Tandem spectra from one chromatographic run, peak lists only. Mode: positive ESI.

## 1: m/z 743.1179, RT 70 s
strong (>30%): 622.025
medium (5-30%): 105.069 138.907 165.900 283.103 324.173 408.112 583.137 619.245 623.032

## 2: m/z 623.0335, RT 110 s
strong (>30%): 227.928 289.938 380.946 411.118 414.940 416.961 459.221 477.986 540.010 623.034

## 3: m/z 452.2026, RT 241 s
strong (>30%): 386.681 387.184 452.202
medium (5-30%): 104.056 116.072 229.154 315.140 350.670 406.190 428.199

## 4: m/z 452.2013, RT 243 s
strong (>30%): 386.680 387.181
medium (5-30%): 183.147 211.146 285.114 314.145 315.131 364.184 364.665 452.204

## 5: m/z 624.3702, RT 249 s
strong (>30%): 183.149 197.129 263.139 296.198 360.187 383.244 622.029
medium (5-30%): 116.069 215.144 244.128

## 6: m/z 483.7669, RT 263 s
strong (>30%): 215.138 263.138 273.157 360.190 381.211 395.266 409.210
medium (5-30%): 120.081 169.134 296.198

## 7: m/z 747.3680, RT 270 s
strong (>30%): 229.153 233.128 261.122 376.186
medium (5-30%): 169.132 234.132 279.134 338.128 377.190 469.242

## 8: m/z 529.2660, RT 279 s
strong (>30%): 227.118 255.113 283.108
medium (5-30%): 86.104 130.062 228.123 229.155 230.161 256.119 380.160

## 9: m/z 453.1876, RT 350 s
strong (>30%): 453.187
medium (5-30%): 116.074 174.101 246.138 274.026 287.961 292.992 296.867 299.057 303.117

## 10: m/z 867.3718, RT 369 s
strong (>30%): 453.168
medium (5-30%): 437.190 454.170 455.168
weak (<5%): 456.169

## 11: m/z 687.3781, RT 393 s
strong (>30%): 353.159 409.188
medium (5-30%): 175.849 323.166 335.151 340.291 349.009 410.199 411.193 413.263

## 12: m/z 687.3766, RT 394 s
strong (>30%): 409.188 410.193
medium (5-30%): 323.200 335.155 339.288 349.001 350.013 353.162 354.164 460.909

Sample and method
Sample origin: Pseudomonas aeruginosa
Acquired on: maXis
Preparation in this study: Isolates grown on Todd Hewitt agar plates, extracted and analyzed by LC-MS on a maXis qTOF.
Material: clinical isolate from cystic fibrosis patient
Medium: Todd Hewitt agar
Study: CF Strains Todd Hewitt Agar
Keywords: Cystic fibrosis, bacterial isolates
